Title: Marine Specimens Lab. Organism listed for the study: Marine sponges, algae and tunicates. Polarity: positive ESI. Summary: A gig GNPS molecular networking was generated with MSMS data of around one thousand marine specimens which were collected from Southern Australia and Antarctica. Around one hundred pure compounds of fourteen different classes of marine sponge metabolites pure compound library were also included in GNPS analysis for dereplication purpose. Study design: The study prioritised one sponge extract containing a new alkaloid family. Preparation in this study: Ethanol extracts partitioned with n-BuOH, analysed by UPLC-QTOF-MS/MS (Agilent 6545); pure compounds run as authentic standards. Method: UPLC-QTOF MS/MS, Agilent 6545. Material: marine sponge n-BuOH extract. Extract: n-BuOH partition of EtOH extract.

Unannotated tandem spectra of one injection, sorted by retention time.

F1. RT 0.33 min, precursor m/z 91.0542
FAINT, ≤ 10 %:
79.0308,77.0294,75.0126,63.0139,62.0060,53.0304,52.0245
MODERATE, 10–40 %:
65.0301,50.0094
INTENSE, > 40 %:
51.0169

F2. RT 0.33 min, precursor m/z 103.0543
FAINT, ≤ 10 %:
75.0140,74.0046,58.0583,52.0196
MODERATE, 10–40 %:
77.0287,50.0095
INTENSE, > 40 %:
51.0170

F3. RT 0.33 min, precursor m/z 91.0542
FAINT, ≤ 10 %:
78.0373,63.0140,62.0061
MODERATE, 10–40 %:
77.0282,65.0298,52.0233,50.0088
INTENSE, > 40 %:
51.0165

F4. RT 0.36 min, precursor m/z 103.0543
FAINT, ≤ 10 %:
58.0566,52.0211
MODERATE, 10–40 %:
77.0297,50.0090
INTENSE, > 40 %:
51.0174

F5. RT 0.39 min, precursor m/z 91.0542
FAINT, ≤ 10 %:
63.0174,62.0063,53.0301,52.0246
MODERATE, 10–40 %:
77.0281,65.0292,50.0088
INTENSE, > 40 %:
51.0164

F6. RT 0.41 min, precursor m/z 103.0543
FAINT, ≤ 10 %:
53.0216,52.0197
MODERATE, 10–40 %:
77.0289,50.0091
INTENSE, > 40 %:
51.0164

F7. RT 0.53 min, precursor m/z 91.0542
FAINT, ≤ 10 %:
64.0056,53.0289,52.0191
MODERATE, 10–40 %:
66.0300,63.0117,62.0036,50.0043
INTENSE, > 40 %:
65.0273,51.0114

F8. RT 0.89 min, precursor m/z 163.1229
FAINT, ≤ 10 %:
136.0756,108.0624
MODERATE, 10–40 %:
150.0941,149.0908,120.0513,107.0468,105.0524,94.0511,93.0400,67.0257
INTENSE, > 40 %:
135.0764,103.0369,79.0403,77.0237

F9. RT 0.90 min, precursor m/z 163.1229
MODERATE, 10–40 %:
149.0892,140.0357,134.0685,121.0542,120.0511,107.0437,105.0559,103.0392,95.0430,94.0498,79.0394,53.0260
INTENSE, > 40 %:
135.0737,77.0237

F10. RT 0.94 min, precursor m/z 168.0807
FAINT, ≤ 10 %:
128.0368,100.0179,78.0308,76.0175
MODERATE, 10–40 %:
166.0467,153.0438,140.0375,139.0361,127.0359,91.0418,89.0264,77.0264
INTENSE, > 40 %:
126.0310,115.0395

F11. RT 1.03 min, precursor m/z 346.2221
MODERATE, 10–40 %:
158.1010,154.1051,151.0602,130.1035,110.0440,85.0502,81.0574,72.0687,71.0726,69.0210
INTENSE, > 40 %:
109.0514,99.0286,71.0365,58.0521

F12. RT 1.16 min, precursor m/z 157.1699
MODERATE, 10–40 %:
131.0570,104.0339,103.0395,93.0409,91.0406,72.0531,58.0425
INTENSE, > 40 %:
130.0513,117.0420,116.0363,115.0406,90.0317,77.0261,70.0550

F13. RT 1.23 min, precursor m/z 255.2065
MODERATE, 10–40 %:
185.1053,181.0667,137.0936,121.0487,113.0928,79.0421,76.0034,70.0516,69.0559,59.0391,56.0365
INTENSE, > 40 %:
105.0553,93.0560,71.0727

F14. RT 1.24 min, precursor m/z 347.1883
MODERATE, 10–40 %:
123.0641,95.0367,91.0419,83.0351,79.0414,57.0580,55.0077
INTENSE, > 40 %:
105.0551,95.0714,93.0572,81.0561,69.0567,67.0412,55.0426

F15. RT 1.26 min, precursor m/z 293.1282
MODERATE, 10–40 %:
234.0766,233.0700,221.0704,209.0675,206.0516,193.0393,181.0518,179.0354,167.0373,117.0261
INTENSE, > 40 %:
249.1018,208.0632,207.0565,180.0453

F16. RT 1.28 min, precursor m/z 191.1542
FAINT, ≤ 10 %:
123.0721,106.0438,104.0298,94.0305,82.0219,81.0111,78.0121,55.0252,50.9971
MODERATE, 10–40 %:
103.0227,80.0256
INTENSE, > 40 %:
105.0375,79.0254,77.0096

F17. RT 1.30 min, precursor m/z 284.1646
FAINT, ≤ 10 %:
151.1028,143.0607,142.0562,140.0354,103.0384,100.0594,79.0410,77.0247
MODERATE, 10–40 %:
169.0668,167.0577,153.0419,141.0547,105.0583
INTENSE, > 40 %:
168.0651

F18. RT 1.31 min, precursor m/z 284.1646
FAINT, ≤ 10 %:
173.0512,154.0453,142.0562,140.0337,115.0375,104.0403,88.0734
MODERATE, 10–40 %:
169.0673,167.0569,166.0477,141.0575,105.0579
INTENSE, > 40 %:
168.0662,153.0430

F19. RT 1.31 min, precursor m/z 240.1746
FAINT, ≤ 10 %:
155.0556,154.0497,152.0478,106.0473,103.0442,91.0403,79.0463,72.0676
MODERATE, 10–40 %:
171.0873,128.0488,105.0568,92.0364,55.0433
INTENSE, > 40 %:
170.0828

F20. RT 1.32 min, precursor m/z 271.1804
FAINT, ≤ 10 %:
216.0827,122.0546,94.0610,92.0434,82.0503,69.0579
MODERATE, 10–40 %:
152.1123,110.0829,91.0412
INTENSE, > 40 %:
151.1095,121.0523,103.0415,93.0581,77.0265

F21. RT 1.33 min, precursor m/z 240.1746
FAINT, ≤ 10 %:
154.0517,130.0610,129.0574,104.0356,101.0970,79.0403,70.0548,65.0282
MODERATE, 10–40 %:
171.0817,128.0462,92.0360,77.0259,55.0429
INTENSE, > 40 %:
170.0805

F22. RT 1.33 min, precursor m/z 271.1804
FAINT, ≤ 10 %:
123.0797,105.0563,104.0440,82.0494,69.0555,65.0247
MODERATE, 10–40 %:
122.0540,110.0835,103.0404,93.0571,91.0415,77.0262
INTENSE, > 40 %:
151.1097,121.0506

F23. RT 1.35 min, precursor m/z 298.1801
FAINT, ≤ 10 %:
195.1112,124.0406,121.0476,106.0596,104.0431,103.0400,93.0563
MODERATE, 10–40 %:
79.0409,77.0261
INTENSE, > 40 %:
105.0569

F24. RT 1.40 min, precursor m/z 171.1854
MODERATE, 10–40 %:
143.0562,131.0426,128.0372,127.0384,115.0399,104.0430,91.0401,72.0553,58.0433
INTENSE, > 40 %:
103.0354,99.0088,84.0692,57.0587,55.0432

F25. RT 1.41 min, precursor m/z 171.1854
FAINT, ≤ 10 %:
117.0331,116.1231,92.0469,70.0544,59.0385
MODERATE, 10–40 %:
132.0665,91.0415,84.0680,77.0277,68.0412,58.0622,58.0420,55.0439
INTENSE, > 40 %:
57.0585

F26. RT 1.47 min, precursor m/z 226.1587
FAINT, ≤ 10 %:
186.0938,138.0916,134.0454,124.0742,124.0445,123.0646,80.0347,65.0250,51.0126
MODERATE, 10–40 %:
106.0607,103.0404,77.0256
INTENSE, > 40 %:
105.0552,79.0415

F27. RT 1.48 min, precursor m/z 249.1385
MODERATE, 10–40 %:
233.0916,220.0831,206.0657,205.0594,194.0802,193.0629,181.0707,180.0661,167.0560,166.0539,117.0432
INTENSE, > 40 %:
221.0897,208.0840,207.0767

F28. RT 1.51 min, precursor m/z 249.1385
FAINT, ≤ 10 %:
234.0955,134.0696
MODERATE, 10–40 %:
233.0888,221.0930,209.0885,192.0525,181.0704,167.0573,154.0487,117.0433,105.0580
INTENSE, > 40 %:
208.0819,207.0753,180.0661

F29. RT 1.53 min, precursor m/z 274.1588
FAINT, ≤ 10 %:
170.0795,161.0880,157.0475,145.0728,130.0580,121.0563,104.0417,91.0453,58.0175
MODERATE, 10–40 %:
106.0602,103.0422,79.0415,77.0265
INTENSE, > 40 %:
105.0567

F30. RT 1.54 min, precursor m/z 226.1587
FAINT, ≤ 10 %:
183.0627,122.0859,104.0457,69.0226,67.0446,61.0001,58.0564,51.0158
MODERATE, 10–40 %:
106.0614,103.0436,80.0462
INTENSE, > 40 %:
105.0587,79.0441,77.0283

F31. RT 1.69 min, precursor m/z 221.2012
FAINT, ≤ 10 %:
149.0941,111.0892,97.0636,69.0603,55.0433,54.0237
MODERATE, 10–40 %:
152.1112,93.0564,91.0435,82.0528,77.0256
INTENSE, > 40 %:
151.1084,110.0840,109.0637

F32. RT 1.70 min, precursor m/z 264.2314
MODERATE, 10–40 %:
194.1413,167.0226,164.0936,162.1070,160.0994,148.0990,146.0840,137.0903,134.0832,133.0778,83.0473,82.0537
INTENSE, > 40 %:
176.1279,161.1062

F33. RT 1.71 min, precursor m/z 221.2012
FAINT, ≤ 10 %:
152.1121
MODERATE, 10–40 %:
149.0916,134.0704,110.0825,109.0626,103.0433,91.0399,77.0269,69.0579,58.0590,55.0431
INTENSE, > 40 %:
151.1093,93.0545,82.0526

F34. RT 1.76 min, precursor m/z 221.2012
FAINT, ≤ 10 %:
163.1071,93.0544,83.0736
MODERATE, 10–40 %:
152.1109,150.0974,149.0923,135.0785,111.0846,110.0709,109.0617,55.0431
INTENSE, > 40 %:
151.1076,110.0824,82.0532

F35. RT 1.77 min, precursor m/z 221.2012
FAINT, ≤ 10 %:
56.0456
MODERATE, 10–40 %:
177.1296,164.1163,160.0609,93.0570,83.0727,79.0417,69.0570,67.0428,55.0458,53.0276
INTENSE, > 40 %:
151.1083,110.0794,109.0629

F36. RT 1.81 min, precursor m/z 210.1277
MODERATE, 10–40 %:
178.0621,167.0618,153.0542,152.0486,130.0522,116.0369,65.0258
INTENSE, > 40 %:
194.0809,180.0678,128.0481,127.0405,115.0410,91.0416,77.0270

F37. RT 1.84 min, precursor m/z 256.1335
INTENSE, > 40 %:
194.0779,180.0630,167.0565,154.0506,153.0477,141.0553,140.0385,130.0532,115.0396,105.0558,91.0420,79.0417,77.0265,55.0419

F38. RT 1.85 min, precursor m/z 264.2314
MODERATE, 10–40 %:
195.1426,150.1065,149.1043,134.0840,132.0653,121.0782,106.0508,105.0563,93.0590
INTENSE, > 40 %:
194.1415,176.1300,150.0762,148.0973,135.0898

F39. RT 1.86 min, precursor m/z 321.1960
FAINT, ≤ 10 %:
110.0694,106.0594,97.0641,94.0596,92.0439,79.0403
MODERATE, 10–40 %:
201.1247,122.0538,103.0414,93.0573,91.0422,77.0264
INTENSE, > 40 %:
121.0513,105.0576

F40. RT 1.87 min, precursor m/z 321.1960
FAINT, ≤ 10 %:
179.1385,135.0495,122.0539,97.0626,92.0438,79.0413
MODERATE, 10–40 %:
201.1247,106.0603,103.0418,93.0575,91.0415,77.0266
INTENSE, > 40 %:
121.0521,105.0575

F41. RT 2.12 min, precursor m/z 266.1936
FAINT, ≤ 10 %:
193.0656,178.1429,176.1255,149.1039,148.0988,90.0304,84.0670,77.0268,62.9953,55.0440
MODERATE, 10–40 %:
105.0578,89.0291,79.0407
INTENSE, > 40 %:
61.0000

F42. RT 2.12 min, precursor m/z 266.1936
FAINT, ≤ 10 %:
176.1293,103.0391,91.0253,71.0740,70.0603,62.9950,62.0020,55.0434,51.0138
MODERATE, 10–40 %:
148.0959,105.0566,79.0429
INTENSE, > 40 %:
89.0300,60.9998

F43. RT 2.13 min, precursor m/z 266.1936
FAINT, ≤ 10 %:
148.0977,108.0511,103.0397,95.0699,91.0273,84.0510,80.0472,70.0520,62.9935
MODERATE, 10–40 %:
89.0299,79.0418,77.0248
INTENSE, > 40 %:
105.0564,60.9997

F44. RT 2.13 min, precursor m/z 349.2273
FAINT, ≤ 10 %:
230.1645,122.0557,104.0440,94.0632,79.0413,55.0073
MODERATE, 10–40 %:
229.1559,125.0933,103.0419,93.0569,91.0410,77.0280
INTENSE, > 40 %:
121.0512,105.0572

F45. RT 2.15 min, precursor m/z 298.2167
FAINT, ≤ 10 %:
214.1028,200.0935,199.1017,184.0920,157.1534,119.0599,103.0424,79.0437
MODERATE, 10–40 %:
229.1272,213.0985,134.0840,105.0582
INTENSE, > 40 %:
228.1246,212.0919

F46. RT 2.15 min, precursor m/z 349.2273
FAINT, ≤ 10 %:
264.1519,230.1590,122.0542,106.0639,104.0425,91.0400,79.0429
MODERATE, 10–40 %:
229.1536,125.0936,103.0404,93.0576,77.0270
INTENSE, > 40 %:
121.0515,105.0583

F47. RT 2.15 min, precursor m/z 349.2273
FAINT, ≤ 10 %:
230.1586,125.0952,110.0700,106.0626,103.0421,79.0425,71.0723
MODERATE, 10–40 %:
229.1568,122.0550,93.0574,91.0433,77.0272
INTENSE, > 40 %:
121.0535,105.0577

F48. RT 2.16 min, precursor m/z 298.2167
FAINT, ≤ 10 %:
242.1371,229.1264,214.1008,171.0972,132.0848,119.0583,104.0395,57.0586,55.0432
MODERATE, 10–40 %:
213.0987,134.0823,105.0577
INTENSE, > 40 %:
228.1249,212.0942

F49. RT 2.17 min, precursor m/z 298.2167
FAINT, ≤ 10 %:
214.1042,185.0686,134.0880,121.0503,119.0586,67.0431,57.0586,55.0431,55.0094
MODERATE, 10–40 %:
229.1273,213.0998
INTENSE, > 40 %:
228.1228,212.0930,105.0584

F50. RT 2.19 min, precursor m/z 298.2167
FAINT, ≤ 10 %:
230.1288,200.0929,121.0506,119.0593,91.0416,82.0529,79.0409,71.0733
MODERATE, 10–40 %:
229.1277,213.1019,212.0936,134.0840,105.0568
INTENSE, > 40 %:
228.1255

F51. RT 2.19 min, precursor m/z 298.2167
FAINT, ≤ 10 %:
214.1027,200.0886,185.0698,184.0614,134.0872,106.0523,105.0582,91.0431,79.0432,55.0442
MODERATE, 10–40 %:
229.1282,213.1014,212.0928
INTENSE, > 40 %:
228.1257

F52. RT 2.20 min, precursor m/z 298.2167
FAINT, ≤ 10 %:
200.0891,198.0740,134.0813,119.0565,107.0750,105.0559,104.0346,91.0430,82.0530,55.0420
MODERATE, 10–40 %:
229.1268,213.0986
INTENSE, > 40 %:
228.1240,212.0921

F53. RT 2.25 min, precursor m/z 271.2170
FAINT, ≤ 10 %:
176.0972,129.0546,111.0774,110.0705,108.0677,97.0658,96.0555,91.0416,81.0576,77.0268
MODERATE, 10–40 %:
106.0610,103.0434,79.0434
INTENSE, > 40 %:
105.0587

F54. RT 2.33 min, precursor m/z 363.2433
FAINT, ≤ 10 %:
322.1901,244.1708,216.1555,159.0821,122.0544,106.0606,93.0572,91.0406,79.0425,77.0266
MODERATE, 10–40 %:
243.1702,103.0401
INTENSE, > 40 %:
121.0513,105.0566

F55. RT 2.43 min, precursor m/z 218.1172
FAINT, ≤ 10 %:
108.0447,93.0258
MODERATE, 10–40 %:
176.0571,146.0569,131.0399,121.0156,116.0419,107.0414,103.0480,77.0311,58.0673,55.0341,54.0289
INTENSE, > 40 %:
57.0640

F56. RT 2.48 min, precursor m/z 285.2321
FAINT, ≤ 10 %:
215.1140,124.0587,111.0542,104.0182,103.0175,69.0122
MODERATE, 10–40 %:
106.0360,79.0197,77.0047
INTENSE, > 40 %:
105.0335

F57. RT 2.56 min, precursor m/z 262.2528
FAINT, ≤ 10 %:
162.1505,151.1542,150.1449,135.1260,120.1037,119.1085
MODERATE, 10–40 %:
193.2008,192.1980,121.1115,106.0845,67.0742,55.0731
INTENSE, > 40 %:
149.1432,148.1357

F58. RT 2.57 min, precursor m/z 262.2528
FAINT, ≤ 10 %:
193.1623,161.1055,135.0913,134.0834,122.0822,103.0399,71.0729,55.0440
MODERATE, 10–40 %:
150.1107,121.0766,106.0523
INTENSE, > 40 %:
192.1613,149.1065,148.0993

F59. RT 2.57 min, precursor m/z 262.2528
FAINT, ≤ 10 %:
151.1103,150.0926,137.0852,135.0935,133.0790,122.0797,71.0764,55.0458
MODERATE, 10–40 %:
193.1667,134.0856,121.0779
INTENSE, > 40 %:
192.1630,149.1088,148.1005

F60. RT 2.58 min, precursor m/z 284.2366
FAINT, ≤ 10 %:
178.1538,164.1307,150.1168,137.1089,136.1036,122.0885,118.0544,103.0448,94.0546,77.0302,53.0290
MODERATE, 10–40 %:
106.0640,79.0450
INTENSE, > 40 %:
105.0605

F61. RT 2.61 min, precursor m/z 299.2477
FAINT, ≤ 10 %:
229.1580,125.0937,77.0286
MODERATE, 10–40 %:
106.0636,103.0427,79.0429
INTENSE, > 40 %:
105.0591

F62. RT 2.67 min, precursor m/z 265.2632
FAINT, ≤ 10 %:
196.1713,153.1262,126.0985,95.0738,83.0460,71.0749,67.0431,56.0401,55.0439
MODERATE, 10–40 %:
195.1696,139.1072,96.0564,57.0583
INTENSE, > 40 %:
125.0945

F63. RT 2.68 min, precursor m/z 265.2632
FAINT, ≤ 10 %:
139.1079,138.1163,123.0770,105.0556,84.0657,83.0488,81.0607,70.0457,69.0590,55.0468
MODERATE, 10–40 %:
195.1698,126.0977,96.0553
INTENSE, > 40 %:
125.0939

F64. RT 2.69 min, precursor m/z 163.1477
FAINT, ≤ 10 %:
147.0592,104.0119,77.9959
MODERATE, 10–40 %:
119.0331,103.0049,93.0233,92.0124,79.0094,67.0109,64.9952,63.9749,55.0144
INTENSE, > 40 %:
91.0075,76.9938

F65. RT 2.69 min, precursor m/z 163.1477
MODERATE, 10–40 %:
105.0204,104.0126,103.0041,92.0150,81.0023,79.0108,77.9978,64.9964,57.0288,52.9985,50.9843
INTENSE, > 40 %:
91.0082,76.9938,55.0134

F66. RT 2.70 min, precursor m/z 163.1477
FAINT, ≤ 10 %:
106.0225,93.0233
MODERATE, 10–40 %:
119.9898,103.0068,94.0265,80.0116,79.0101,68.0117,64.9955,55.0143,52.9987,50.9849
INTENSE, > 40 %:
91.0079,76.9943

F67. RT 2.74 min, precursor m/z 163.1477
FAINT, ≤ 10 %:
126.9978,119.0325,92.0104,77.9973,62.9787,51.9858
MODERATE, 10–40 %:
105.0215,93.0225,64.9967,52.9984,50.9838
INTENSE, > 40 %:
91.0071,79.0074,76.9932

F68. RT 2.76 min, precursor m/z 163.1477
MODERATE, 10–40 %:
106.0671,103.0460,92.0534,82.0463,79.0497,78.0412,68.0442,67.0493,65.0311,54.0373,53.0336,52.0260
INTENSE, > 40 %:
91.0492,77.0332

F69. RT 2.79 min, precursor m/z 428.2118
FAINT, ≤ 10 %:
337.1480,336.1451,325.1505,106.0672,79.0469
MODERATE, 10–40 %:
428.2081,324.1444
INTENSE, > 40 %:
105.0640

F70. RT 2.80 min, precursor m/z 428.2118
FAINT, ≤ 10 %:
336.1470,325.1472,323.1315,227.1388,103.0499,79.0510
MODERATE, 10–40 %:
428.2086,324.1460,106.0686
INTENSE, > 40 %:
105.0660

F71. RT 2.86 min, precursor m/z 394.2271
FAINT, ≤ 10 %:
326.1382,298.1257,274.2269,207.0809,180.0692,145.0840,121.0530,106.0629,80.0482,77.0276,70.0532
MODERATE, 10–40 %:
325.1428,105.0605
INTENSE, > 40 %:
324.1408

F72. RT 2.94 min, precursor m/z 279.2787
FAINT, ≤ 10 %:
210.1946,167.1419,154.1272,140.1169,123.0788,120.0702,112.1036,70.0580
MODERATE, 10–40 %:
209.1897,124.0951,110.0740,105.0620,55.0474
INTENSE, > 40 %:
139.1143

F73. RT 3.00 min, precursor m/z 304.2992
MODERATE, 10–40 %:
274.2470,246.2174,233.2016,206.1810,150.1177,107.0796,96.0756,93.0657,79.0496,69.0656
INTENSE, > 40 %:
232.2024,204.1693,162.1200,55.0512

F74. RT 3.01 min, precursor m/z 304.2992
MODERATE, 10–40 %:
274.2483,246.2135,233.1955,204.1626,136.1022,105.0603,79.0471,71.0780,69.0623,58.0587,56.0418
INTENSE, > 40 %:
232.1964,162.1195,55.0479

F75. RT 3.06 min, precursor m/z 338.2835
FAINT, ≤ 10 %:
280.1940,267.1880,266.1823,218.1817,204.1666,160.1030,119.0788,107.0790,93.0636,55.0490
MODERATE, 10–40 %:
308.2294,106.0655,69.0631
INTENSE, > 40 %:
105.0636

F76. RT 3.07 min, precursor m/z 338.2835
FAINT, ≤ 10 %:
280.1998,266.1872,204.1728,135.1129,133.0967,107.0847,106.0713,99.0883,94.0623,93.0682,79.0523
MODERATE, 10–40 %:
308.2331,69.0665
INTENSE, > 40 %:
105.0682

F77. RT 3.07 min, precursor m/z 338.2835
FAINT, ≤ 10 %:
309.2354,280.1992,212.1364,204.1673,107.0789,106.0694,103.0483,93.0664,77.0334,55.0517
MODERATE, 10–40 %:
308.2349,266.1848,69.0655
INTENSE, > 40 %:
105.0656

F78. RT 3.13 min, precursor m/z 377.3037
MODERATE, 10–40 %:
149.1304,135.1127,133.0982,93.0673,67.0515,55.0528
INTENSE, > 40 %:
163.1459,121.0977,109.0975,107.0821,105.0668,95.0825,81.0662,69.0671

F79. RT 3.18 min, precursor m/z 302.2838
MODERATE, 10–40 %:
233.1587,189.0961,163.0835,160.0588,147.0533,55.0135
INTENSE, > 40 %:
232.1519,188.0888,176.0890,174.0735,162.0746,149.0671,148.0597,146.0424

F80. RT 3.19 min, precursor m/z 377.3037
MODERATE, 10–40 %:
110.0978
INTENSE, > 40 %:
163.1445,133.0963,123.1129,121.0996,109.0983,107.0817,105.0675,95.0822,93.0658,81.0674,69.0669,67.0511,55.0523

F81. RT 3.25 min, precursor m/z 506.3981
FAINT, ≤ 10 %:
117.0700,106.0709
MODERATE, 10–40 %:
135.0986
INTENSE, > 40 %:
134.0953,105.0688

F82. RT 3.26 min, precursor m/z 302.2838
MODERATE, 10–40 %:
234.2150,202.1548,175.1216,161.1135,159.0972,150.1234,91.0509
INTENSE, > 40 %:
232.2002,188.1371,176.1376,174.1231,162.1219,149.1149,148.1056

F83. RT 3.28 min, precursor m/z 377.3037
MODERATE, 10–40 %:
122.1010,57.0676
INTENSE, > 40 %:
163.1456,149.1300,121.0979,109.0974,107.0833,105.0671,95.0830,93.0656,81.0674,69.0657,67.0499,55.0514

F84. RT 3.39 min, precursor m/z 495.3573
FAINT, ≤ 10 %:
440.3054,391.2916,389.2693,365.2193,284.1603,240.1764,189.1639,150.0859,121.0626,106.0761,79.0532
MODERATE, 10–40 %:
439.2911,105.0686
INTENSE, > 40 %:
495.3570

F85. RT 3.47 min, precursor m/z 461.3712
FAINT, ≤ 10 %:
406.3064,391.2958,331.2311,261.1555,256.1664,250.1788,174.1240,142.0820,106.0695,71.0830,57.0312
MODERATE, 10–40 %:
405.3061,105.0690
INTENSE, > 40 %:
461.3697

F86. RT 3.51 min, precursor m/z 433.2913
MODERATE, 10–40 %:
416.2822,280.2017,245.1548,166.1162,162.0836,121.0680,109.0568,104.0565,91.0524,60.0788,55.0498
INTENSE, > 40 %:
433.2853,415.2761,105.0673

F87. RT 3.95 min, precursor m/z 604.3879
FAINT, ≤ 10 %:
465.2926,415.2704,351.1707,341.1677,326.1628,326.1501,300.2289,282.2164,167.1198,105.0675
MODERATE, 10–40 %:
350.1604,325.1513
INTENSE, > 40 %:
604.3896,324.1481

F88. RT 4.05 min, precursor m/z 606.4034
FAINT, ≤ 10 %:
350.1624,326.1552,83.0575,67.0537
MODERATE, 10–40 %:
325.1516
INTENSE, > 40 %:
606.4053,324.1492

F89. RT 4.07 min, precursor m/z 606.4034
FAINT, ≤ 10 %:
350.1725,310.3146,295.1352,149.1302,106.0473,105.0691,97.0998,67.0562,55.0513
MODERATE, 10–40 %:
325.1530
INTENSE, > 40 %:
606.4025,324.1491

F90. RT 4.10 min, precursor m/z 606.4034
FAINT, ≤ 10 %:
394.2990,326.1541,323.2043,291.2113,284.2503,253.1701,216.1065,207.0884,186.1487,109.1008
MODERATE, 10–40 %:
325.1475,59.0478
INTENSE, > 40 %:
606.4020,324.1501

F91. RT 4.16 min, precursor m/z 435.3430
INTENSE, > 40 %:
417.3188,217.1915,201.0898,191.0787,152.1269,136.1138,112.1161,110.0642,105.0698,98.9837,89.0598,88.0192,86.0949,71.0856
